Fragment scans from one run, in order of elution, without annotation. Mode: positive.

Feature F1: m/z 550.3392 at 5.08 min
473.2387:999
233.1524:624
173.1330:550
474.2421:210
117.0678:190
131.0861:162
119.0814:160
234.1581:132
413.2157:119
337.1078:117
338.0974:109
174.1359:104
144.0928:99
547.3559:99
145.0987:96
105.0687:94
548.3681:89
251.1602:86
534.3008:79
179.0081:74
293.1687:74
233.2516:71
337.2012:71
129.0665:66
340.0771:66
517.3132:66
548.2988:66
217.0831:63
433.2165:63
118.0753:61
248.1275:61
264.0509:61
329.9059:58
371.2108:58
180.0071:56
239.0324:56

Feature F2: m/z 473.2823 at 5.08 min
173.1316:999
163.0752:437
105.0339:354
149.0615:350
149.0251:291
261.1133:244
233.1546:240
233.0786:212
131.0863:197
473.2753:161
107.0829:142
145.0994:142
235.1534:134
380.1788:126
115.0549:114
169.0884:114
251.1688:110
262.1113:110
313.1292:110
282.1594:106
146.8314:102
237.0766:102
117.0684:98
225.1515:98
363.2209:98
244.1689:94
385.2199:94
426.3410:94
121.0975:90
130.0746:90
221.1239:90
271.1414:90
388.1954:90
414.2065:90
91.0535:87
221.1566:87

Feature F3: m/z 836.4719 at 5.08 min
699.3218:999
459.2345:721
639.3000:600
193.1018:530
339.1940:504
131.0880:487
399.2200:478
129.0706:452
579.2802:426
157.1009:417
159.0825:417
279.1752:374
155.0836:365
179.0815:365
700.3141:365
209.1332:348
147.0793:339
221.1313:321
219.1190:313
181.1052:304
199.1118:287
237.1701:287
461.2385:287
523.2864:278
168.0841:261
760.3511:261
173.0987:252
519.2415:243
605.8759:243
817.2469:243
169.0988:235
301.1669:235
105.0673:226
125.0636:226
172.0852:226
183.1284:226

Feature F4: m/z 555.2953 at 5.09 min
131.0853:999
495.2194:888
117.0702:709
496.2165:478
173.1306:469
435.2005:435
115.0558:376
261.1075:358
129.0699:350
119.0852:316
189.0847:273
245.1389:273
521.3544:273
275.1965:265
99.0741:248
142.0759:230
146.1051:222
158.1084:222
319.3166:222
385.1143:222
428.1944:222
553.2311:222
199.0690:213
95.0847:205
350.1495:205
390.1682:205
91.0539:196
125.0924:196
145.0490:196
145.1016:196
160.9840:196
241.1498:196
245.0706:196
265.1213:196
268.1245:196
280.1963:196

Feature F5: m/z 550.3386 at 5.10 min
473.2379:999
173.1308:798
233.1534:692
234.1566:275
337.1011:266
474.2428:263
413.2063:207
338.1102:186
131.0847:183
475.2373:160
547.3557:142
129.0706:139
145.1023:133
117.0700:127
293.1785:118
174.1333:115
144.0934:112
548.3671:112
353.1940:103
132.0873:89
163.1152:83
414.2311:83
91.0517:80
107.0818:80
118.0752:80
369.1487:80
449.2898:77
526.9905:77
221.1091:71
221.8489:71
275.1404:71
251.1747:68
315.2366:68
334.2028:68
340.0732:68
399.6670:68

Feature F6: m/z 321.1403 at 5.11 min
199.0722:999
200.0789:241
319.1671:200
301.2919:170
303.1901:170
173.1353:147
311.1723:147
139.1077:141
145.0290:141
116.9974:135
167.0622:135
202.1449:135
247.0543:135
307.2599:135
319.3051:135
119.0820:129
163.1076:129
269.1053:129
165.1275:123
274.1288:123
304.2213:123
135.0109:117
151.1119:117
161.1228:117
235.1442:117
303.2268:117
319.1212:117
131.0869:112
160.9916:112
195.1171:106
305.2088:106
313.0978:106
318.2892:106
185.0433:82
237.1930:76

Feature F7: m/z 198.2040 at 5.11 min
111.1159:999
175.1162:764
139.0796:734
167.0751:734
105.0342:676
109.0672:617
106.0338:588
115.9674:588
155.1571:588
137.9727:558
114.9674:529

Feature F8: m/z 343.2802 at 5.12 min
163.0754:999
105.0327:375
164.0766:107
209.1113:99
319.1354:86
129.0542:75
223.0737:72
109.0651:67
181.1265:67
142.9946:64
341.1815:64
106.0371:62
227.1957:62
247.0793:62
273.7635:62
107.0870:59
135.0756:59
143.0659:59
155.1002:59
163.1115:59
239.1369:59
285.1808:59
301.1322:59
307.1864:59
109.1046:56
169.1530:56
191.1134:56
191.1767:56
215.0547:56
287.2428:56
174.0810:54
277.2089:54
291.1923:54
302.9879:54
184.0685:51
227.1278:51

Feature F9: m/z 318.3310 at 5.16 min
316.3202:999
300.2899:597
282.2788:497
301.2916:358
270.2833:289
149.0596:207
232.1112:176
123.1145:170
171.0278:163
275.3219:163
182.1636:157
286.1520:157
154.0693:151
191.0200:151
198.2122:151
151.0608:145
203.1441:145
252.2632:145
145.1089:138
150.0631:138
221.0796:132
279.0327:132
302.3102:132
303.2338:132
106.0340:126
155.1075:126
169.0625:126
199.1454:126
283.2857:126
288.7478:126
273.1323:119

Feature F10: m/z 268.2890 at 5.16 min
236.0863:999
227.0821:536
169.0499:479
245.0924:463
214.0732:349
135.0810:300
185.0136:236
257.0670:219
98.9786:211
192.9789:211
87.0167:203
107.0835:203
175.1057:203
178.0561:203
126.1019:195
160.0465:195
225.0023:195
246.1070:195
97.0638:187
156.0444:187
181.1319:187
139.1124:179
245.0693:179
121.0997:171
125.0903:171
235.1717:171
249.1590:171
266.1779:171
169.0883:162
193.1957:162
203.0222:162
260.1526:162
110.9734:154
143.0041:154
224.0965:154
248.1368:154

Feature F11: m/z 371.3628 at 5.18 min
268.2629:999
269.2642:220
253.0722:24
155.1051:22
295.1619:21
352.6804:21
95.0857:20
223.0915:20
361.1774:20

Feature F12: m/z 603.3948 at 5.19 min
365.1374:999
366.1414:491
415.2319:451
261.1113:444
567.3175:418
227.1263:374
585.3287:220
416.2388:210
107.0876:167
397.2178:167
245.1351:127
337.1115:124
485.1265:120
549.3131:120
398.2242:117
586.3371:117
532.6428:104
449.7513:97
399.2274:94
111.0111:90
331.1275:90
568.3251:90
97.1031:87
417.2383:87
559.4402:87
121.0625:84
584.3500:84
125.0940:77
128.0609:77
273.1618:77
95.1012:74
117.0770:74
175.1109:74
245.9367:74
287.1653:74
311.1977:74

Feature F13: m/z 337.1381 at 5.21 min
335.2195:999
140.9216:85
245.1857:78
276.2009:78
183.1040:69
144.1142:66
147.0337:66
181.0408:66
182.0938:66
223.2043:66
105.0331:63
151.0754:63
209.1158:63
275.1865:63
316.0667:63
75.0024:60
107.0828:60
147.1157:60
211.1016:60
255.2212:60
275.1568:60
155.0927:57
297.1692:57
316.1550:57
319.1815:57
313.2057:54

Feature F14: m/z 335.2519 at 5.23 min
149.0619:999
105.0318:852
325.1451:852
106.0381:823
151.0670:823
174.1414:735
333.2153:735
148.1135:705
150.0629:705
231.1307:705
241.1921:705
329.1658:705
280.2263:676
295.2439:676
315.1872:676
207.1338:646
284.1643:646
145.0839:617
153.0591:617
225.1007:617
311.1092:617
285.7284:588
121.0669:558
268.1082:558
275.1602:558
333.1807:529
301.1813:500

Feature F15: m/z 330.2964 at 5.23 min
149.0600:999
195.1355:289
295.2269:263
150.0612:143
279.2310:130
277.2184:123
297.2459:123
266.2200:97
221.1003:91
171.1006:84
233.2242:84
222.1185:81
105.0324:78
165.1250:78
194.1240:78
207.1309:78
117.0039:75
140.1062:75
149.0942:75
163.1112:75
177.0978:75
231.2123:75
278.2151:75
294.2369:75
95.0508:71
111.0853:71
143.1111:71
175.1451:71
274.2297:71
106.0371:68
139.1103:68
155.1077:68
161.0600:68
161.1360:68
186.1407:68
187.0859:68

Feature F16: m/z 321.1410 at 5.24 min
133.0632:999
185.0936:741
176.0837:732
107.0515:633
105.0693:573
203.1037:564
230.1332:544
151.0748:504
217.1218:504
281.1181:495
227.1082:475
229.1258:415
295.1686:405
269.1130:336
319.1852:326
161.0591:306
217.1447:297
261.1575:287
135.0803:277
145.0683:277
177.0878:277
212.1170:277
256.1053:277
287.1547:277
306.8454:277
284.2231:267
117.0709:257
118.0394:257
241.1336:257
277.0920:257
291.1246:257
76.0895:247
119.0517:247
279.1490:247
91.0512:237
108.0470:237

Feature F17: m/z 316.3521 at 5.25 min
163.0753:999
149.0593:970
105.0332:712
279.2334:227
281.2115:195
164.0791:132
106.0513:105
123.1145:95
177.0909:93
106.0383:88
150.0613:80
298.2354:73
155.1052:71
230.0730:63
282.2505:63
106.0852:58
209.1189:58
247.0044:58
279.1946:58
297.1295:58
194.9450:56
301.2174:56
125.0983:54
153.1280:54
165.1327:54
171.0825:54
282.2130:54
163.1178:51
178.0942:51
247.1513:51
259.1403:51
274.1290:51
300.1237:51
128.1150:49
257.0448:49
166.2127:46

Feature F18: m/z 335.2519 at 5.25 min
150.0616:999
149.0595:895
105.0333:833
125.0925:791
138.1363:604
275.2032:562
333.2139:541
95.9641:520
212.0707:520
159.0775:500
128.0137:479
145.0826:479
178.0411:458
245.0676:458
261.2796:458
106.0312:437
183.0880:437
209.1189:437
289.1670:437
125.0547:416
143.0945:416
145.0515:416
163.0737:416
261.8681:416
195.0979:396
295.2167:396
315.0746:396

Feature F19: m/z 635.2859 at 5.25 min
321.1090:999
337.1029:415
559.2747:348
322.1111:325
259.1687:317
321.2052:265
499.2651:147
319.1891:132
560.2706:132
335.1829:115
633.4471:112
199.1444:109
395.1599:109
320.1878:107
439.2410:104
397.2065:95
105.0705:89
320.1487:86
337.1610:81
344.3143:81
366.1461:81
111.0845:78
336.2161:78
573.4000:78
145.0635:72
476.6656:72
133.0979:69
142.0745:69
145.0994:69
146.0975:69
185.0979:69
241.0749:69
359.2567:69
394.0940:69
406.2128:69
533.7219:69

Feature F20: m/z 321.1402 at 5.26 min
115.0549:999
125.0969:952
153.0935:904
161.0572:690
259.1594:690
278.1334:666
123.1138:642
228.1178:642
276.1506:642
203.0991:619
123.0814:594
212.0967:594
129.0709:571
130.0748:571
154.9319:547
318.3651:547
105.0373:523
145.0726:523
227.1818:523
93.0685:500
136.1083:500
199.0663:500
244.0943:500
248.1807:500
295.0902:500
297.0609:500
147.0772:476
153.1304:476
156.0327:476
164.0816:476
193.0645:476
205.1612:476
225.0739:476
243.0919:476
245.1298:476
249.1119:476

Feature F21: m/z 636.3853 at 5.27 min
259.1692:999
559.2736:563
199.1481:381
560.2755:378
319.1902:320
321.1110:318
337.1115:248
143.0832:211
561.2658:170
133.0975:165
260.1703:153
499.2515:141
117.0700:139
95.0871:127
145.1001:127
320.1951:121
171.1146:118
144.0903:113
200.1485:113
365.1352:110
129.0686:107
130.0713:104
500.2595:104
105.0709:101
157.1007:98
172.1200:98
634.3424:95
379.2090:87
455.2243:87
107.0849:84
119.0864:78
223.0797:78
272.9943:78
439.2407:78
187.2247:75
229.1249:75

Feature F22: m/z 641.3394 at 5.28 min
129.0690:999
336.2240:837
143.0855:637
121.1019:574
259.1726:549
321.1972:537
335.2203:525
461.2084:525
105.0699:512
239.0846:487
157.0984:475
337.0974:462
145.1027:450
107.0870:437
159.1110:437
320.1967:412
561.2830:412
261.1059:387
639.3675:387
582.2589:375
131.0850:362
182.0885:362
341.1687:362
401.1920:362
587.2614:350
199.1460:337
251.8180:337
326.2368:337
365.1364:337
465.2782:337
245.0706:325
282.2837:325
342.1886:325
367.1153:325
485.2994:325
576.3745:325

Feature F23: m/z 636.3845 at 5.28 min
559.2730:999
259.1696:811
319.1872:741
199.1471:392
560.2774:377
105.0725:327
143.0849:227
379.2061:223
261.1729:207
129.0679:204
499.2511:192
561.2832:184
634.3579:169
440.2363:161
115.0527:158
157.0987:154
169.1012:142
108.0893:138
260.1736:135
581.2586:135
320.1912:131
171.1151:108
95.0855:104
141.0917:104
287.1248:100
318.1806:100
359.2113:100
425.2617:100
464.7122:100
277.0897:96
486.7460:96
133.0635:92
177.9004:92
193.0921:92
289.0992:92
484.7608:92

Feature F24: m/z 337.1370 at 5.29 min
335.2189:999
335.1778:89
314.0621:71
259.2042:54
150.0581:50
204.1002:50
290.7513:50
207.0519:48
211.0699:48
221.1151:48
291.1956:48
103.0578:46
105.0352:44
159.1125:44
245.1226:44
238.1386:43
263.1049:43
179.1464:41
191.1079:41
254.8689:41
275.1998:41
107.0870:39
145.0514:39
184.1225:39
270.1697:39
320.1628:39
119.0495:37
153.0172:37
169.0857:37
179.0054:37
245.1609:37
315.1052:37

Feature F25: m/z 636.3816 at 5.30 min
559.2751:999
259.1684:517
143.0858:300
560.2688:266
199.1475:262
319.1884:251
200.1542:209
260.1725:194
117.0705:190
320.1953:144
401.1830:144
157.1002:129
439.2363:129
207.1424:125
379.2112:125
499.2546:122
633.3561:118
144.0808:114
443.1972:114
341.1852:110
145.1070:106
175.1193:103
277.1825:103
363.1754:103
365.1337:103
634.2489:103
132.0974:99
439.2697:99
170.1195:95
158.1031:91
237.1180:91
245.1267:91
275.1708:91
383.1737:91
485.9831:91
528.1917:91

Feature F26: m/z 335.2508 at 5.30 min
149.0597:999
150.0597:568
333.2025:568
141.9764:345
157.0975:308
164.0663:308
299.1653:296
165.0864:284
221.1133:284
244.1750:284
293.2112:284
109.1010:271
295.0301:271
333.1597:271
105.0371:259
221.1447:259
262.8825:259
173.0856:247
301.1778:247
319.2455:247
106.0402:234
137.0936:234
197.0103:234
210.9544:234
277.1725:234
291.1787:234
304.1416:234
294.2418:185

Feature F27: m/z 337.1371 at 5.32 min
335.2181:999
239.9709:216
186.0757:165
273.1857:149
141.0421:144
235.0010:134
195.0921:129
219.1769:129
327.0697:129
175.1505:124
189.0848:124
261.1928:124
335.1749:124
163.1127:113
237.0446:113
318.2552:113
321.2040:113
164.1530:108
303.1680:108
317.0645:108
317.2026:108
149.0587:103
257.9861:103
291.1890:103
301.2324:103
157.0452:98
171.1059:98
173.0621:98
197.1192:98
261.2217:98
279.1258:98
295.0766:98
109.1006:82

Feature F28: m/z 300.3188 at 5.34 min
282.2782:999
283.2817:165
252.2698:140
284.2817:54
264.2683:39
253.2726:35
263.2198:35
96.0907:30
109.1020:30
280.2231:30
156.0998:28
177.0909:28
258.2704:28
298.2341:28
151.0706:27
179.1385:27
211.1997:25
279.7540:25
92.0623:24
223.2015:24
254.2822:24
284.1626:24
127.1087:23
163.0796:23
221.1566:23
241.7608:23
253.2517:23
107.0846:22
134.0907:22
208.1711:22
265.2726:22
282.2137:22
108.0790:21
174.0286:21
187.1486:21
212.2039:21

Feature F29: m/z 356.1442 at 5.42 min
149.0599:999
105.0344:151
295.1927:49
178.9948:44
348.2398:36
341.1908:32
354.2804:32
201.1499:30
217.1241:30
333.1895:30
180.0017:29
334.1992:29
135.1161:27
150.0654:27
173.1196:27
202.0206:27
338.2534:27
339.2601:27
342.1996:26
107.0870:25
160.9916:25
354.2318:25
119.0799:24
189.1340:24
215.1743:24
295.1209:24
316.1410:24
113.0969:23
121.0647:23
251.0425:23
293.0862:23
315.1237:23
267.0533:21
311.0744:21
321.2379:21

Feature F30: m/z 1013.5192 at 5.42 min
713.3100:999
207.1152:934
593.2701:804
653.2914:738
157.0997:695
533.2482:684
171.1181:608
594.2759:565
714.3253:565
331.2075:521
654.3155:488
953.4026:467
247.1470:445
385.1612:445
773.3298:445
132.0936:423
1010.4817:423
195.1164:413
143.0826:402
179.0837:391
334.1919:391
291.1584:380
515.2484:380
145.0998:369
199.1109:369
219.1127:369
833.3491:369
1011.4023:369
129.0732:358
1009.4636:358
609.2977:347
812.3655:347
155.0828:337
285.1606:337
473.2211:337
474.2267:337

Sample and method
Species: Homo sapiens
Instrument: maXis
Sample: material: skin swab
Title: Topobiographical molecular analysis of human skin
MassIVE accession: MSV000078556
